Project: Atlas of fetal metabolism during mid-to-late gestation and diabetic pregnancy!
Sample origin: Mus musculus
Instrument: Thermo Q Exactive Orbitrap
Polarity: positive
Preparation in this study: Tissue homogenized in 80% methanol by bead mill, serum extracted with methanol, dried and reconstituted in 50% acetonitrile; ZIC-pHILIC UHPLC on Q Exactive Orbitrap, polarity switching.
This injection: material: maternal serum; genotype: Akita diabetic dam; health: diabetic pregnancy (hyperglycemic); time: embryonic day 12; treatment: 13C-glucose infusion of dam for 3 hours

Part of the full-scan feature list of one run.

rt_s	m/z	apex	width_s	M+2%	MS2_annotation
82	590.3583	1.6e6	9	-
85	504.3219	1.2e8	17	5
85	487.2948	3.1e6	17	-
85	532.3532	2.2e6	12	-
85	973.5840	9.9e5	14	-
85	384.5806	9.8e5	17	-
85	990.6104	8.0e5	12	-
85	288.6870	5.9e5	20	-
85	359.4816	5.0e5	14	-
85	328.1987	4.5e5	12	-
85	412.3043	4.1e5	12	-
88	654.3294	2.5e7	14	8
88	351.2418	3.9e6	14	-
88	294.8599	3.3e6	14	-
88	389.2523	2.8e6	14	-
88	904.5877	2.6e6	20	16
88	263.6834	2.1e6	11	-
88	362.9853	1.9e6	11	-
88	637.3012	1.7e6	14	-
88	292.1910	1.7e6	11	-
88	334.4775	1.7e6	11	-
88	263.9343	1.4e6	11	-
88	638.3343	1.4e6	17	-
88	334.7282	1.3e6	14	-
88	290.1879	1.3e6	17	-
88	445.6341	1.3e6	17	-
88	363.2363	1.2e6	14	-
88	292.4418	1.1e6	14	-
88	540.4240	9.3e5	17	-
88	672.3400	7.9e5	17	-
88	504.2828	7.4e5	12	-
88	801.5503	6.5e5	11	-
88	405.2717	6.3e5	11	-
88	504.4417	5.9e5	20	-
88	267.7836	5.6e5	9	-
88	568.4552	5.2e5	20	-
88	72.8142	4.9e5	11	-
88	290.7906	4.3e5	9	-
88	491.7940	4.3e5	17	-
88	525.3522	4.0e5	22	-
88	434.0307	3.9e5	11	-
91	806.5660	2.4e7	22	22	PC 38:6, C46H80NO8P [M+H]+
91	758.5663	2.0e7	22	25	PC 34:2, C42H80NO8P [M+H]+
91	782.5662	1.3e7	19	26
91	768.5656	1.1e7	17	14
91	834.5973	9.6e6	19	16	PC 40:6, C48H84NO8P [M+H]+
91	810.5976	9.2e6	19	19	PC 38:4, C46H84NO8P [M+H]+
91	786.5977	6.0e6	22	16	PC 36:2, C44H84NO8P [M+H]+
91	256.8496	5.8e6	17	-
91	300.1975	5.4e6	19	-
91	918.5736	4.4e6	17	16
91	441.7861	3.6e6	17	-
91	766.5501	3.3e6	19	-
91	526.3589	2.3e6	14	-
91	434.7785	1.6e6	17	-
91	756.5506	1.5e6	19	-
91	282.1480	1.5e6	39	-
91	371.3140	1.4e6	17	-
91	388.3404	1.3e6	19	-
91	583.3750	1.3e6	22	-
91	89.6178	1.3e6	20	-
91	916.5581	1.2e6	17	-
91	84.2845	1.1e6	11	-
91	832.5816	1.0e6	20	-
91	483.6446	9.5e5	17	-
91	350.2054	8.7e5	14	-
91	780.5502	8.7e5	28	-
91	405.5226	6.5e5	20	-
91	86.9511	6.5e5	19	-
91	89.7293	6.3e5	17	-
91	85.3955	5.4e5	17	-
91	84.3960	4.9e5	19	-
91	92.7323	4.9e5	22	-
91	350.5701	4.8e5	17	-
91	425.7733	4.8e5	8	-
91	576.3670	4.6e5	20	-
91	90.0657	4.4e5	22	-
91	87.0626	3.9e5	17	-
91	392.7678	3.9e5	25	-
91	902.5765	3.9e5	14	-
94	384.7705	7.1e6	22	-
94	282.4035	2.7e6	36	-
94	591.5796	2.6e6	19	-
94	310.3090	2.4e6	30	-
94	293.1896	2.0e6	25	-
94	362.7574	1.8e6	22	-
94	599.3879	1.5e6	22	-
94	667.9476	7.0e5	14	-
94	313.1420	7.0e5	69	-
94	336.5665	7.0e5	30	-
94	724.9639	5.8e5	17	-
94	83.0845	4.9e5	11	-
94	341.3149	4.4e5	33	-
94	308.2934	4.2e5	22	-
94	419.7731	4.0e5	11	-
94	463.7811	3.9e5	20	-
96	563.5487	2.3e8	25	8
96	297.2888	3.9e7	27	2	C18H37N2O+
96	299.3044	2.7e7	27	2	C18H39N2O+
96	466.1736	3.6e6	16	-
96	280.2141	2.1e6	16	41
96	347.2889	1.8e6	25	-
96	468.1897	1.3e6	19	-
96	563.1909	9.4e5	25	-
96	247.2410	8.7e5	25	-
96	585.3724	8.0e5	16	-
96	282.2475	7.8e5	33	-
96	282.3455	7.3e5	36	-
96	282.2523	7.1e5	30	-
96	280.1997	7.0e5	22	-
96	283.2320	6.4e5	22	-
96	557.5026	6.3e5	25	-
96	730.4181	6.2e5	11	-
96	210.1845	6.0e5	25	-
96	474.2316	5.5e5	14	-
96	561.3964	5.2e5	16	-
96	140.8854	5.2e5	22	-
96	282.3034	5.2e5	30	-
96	280.2329	4.7e5	22	-
96	280.2372	4.5e5	27	-
96	72.0439	4.3e5	22	-
96	280.3284	4.3e5	36	-
96	322.1925	4.0e5	30	-
99	282.2778	5.2e8	27	2
99	280.2624	3.2e8	27	1
99	561.5332	1.2e8	25	-
99	537.5334	3.7e7	22	7	C34H69N2O2+
99	256.2625	3.2e7	28	1	Palmitamide, C16H33NO [M+H]+
99	387.1787	2.8e7	25	4
99	559.5177	1.7e7	22	-
99	298.2728	1.6e7	22	2
99	263.2360	1.1e7	27	-	C18H31O+
99	243.1821	1.0e7	28	-
99	535.5178	9.1e6	22	-
99	404.2167	4.6e6	22	85
99	265.2515	2.8e6	27	-
99	284.2934	2.7e6	30	-
99	170.1170	2.4e6	27	-
99	188.1275	2.0e6	27	-
99	304.1740	1.9e6	19	-
99	485.3567	1.8e6	22	-
99	267.1217	1.8e6	25	-
99	511.5184	1.6e6	28	-
99	668.4491	1.4e6	19	-
99	563.6976	1.3e6	16	-
99	611.5332	1.1e6	22	-
99	142.1222	9.4e5	42	-
99	609.5179	9.2e5	16	-
99	70.5687	9.1e5	27	-
99	348.2002	8.8e5	19	-
99	416.2262	8.6e5	16	-
99	254.2469	8.0e5	22	-
99	589.5639	6.9e5	22	-
99	432.2363	6.8e5	25	-
99	184.1690	6.7e5	27	-
99	383.7627	6.7e5	25	-
99	70.0649	6.2e5	30	-
99	283.1561	5.5e5	30	-
99	451.1624	5.4e5	22	-
99	196.1690	5.2e5	25	-
99	300.2885	5.0e5	19	-
99	403.9906	5.0e5	16	-
99	874.7803	4.6e5	33	-
99	279.1582	4.6e5	33	-
99	345.2734	4.4e5	22	-
99	561.1781	4.4e5	25	-
99	271.2257	4.0e5	16	-
102	404.2052	1.0e8	25	4	C22H30NO6+
102	278.2469	1.3e7	25	13
102	296.2572	1.3e7	25	-
102	294.2416	5.4e6	22	-
102	509.5022	4.5e6	22	-
102	228.2314	4.4e6	25	-
102	403.1736	2.5e6	22	-
102	282.2222	2.2e6	22	-
102	245.2255	1.8e6	27	-
102	310.2363	1.7e6	22	-
102	242.1741	1.4e6	30	-
102	292.2258	1.4e6	25	-
102	280.2074	1.3e6	22	-
102	270.2417	1.3e6	22	-
102	507.4867	1.2e6	19	-
102	418.1845	1.1e6	19	-
102	153.0904	1.0e6	30	-
102	121.0637	8.9e5	19	-
102	282.3402	8.3e5	19	-
102	430.2014	8.3e5	25	-
102	280.2830	7.5e5	22	-
102	105.0699	7.3e5	22	-
102	563.2022	6.9e5	25	-
102	363.2591	6.2e5	19	-
102	291.2418	5.4e5	14	-
102	326.2313	5.3e5	22	-
102	311.3124	4.8e5	27	-
102	273.2890	4.8e5	22	-
102	261.2203	4.7e5	19	-
104	524.3692	2.7e7	22	6	LPC 18:0, C26H54NO7P [M+H]+
104	544.3378	1.0e7	22	-	LPC 20:4, C28H50NO7P [M+H]+
104	419.1683	7.6e6	19	4	C22H27O8+
104	568.3375	7.2e6	22	9	LPC 22:6, C30H50NO7P [M+H]+
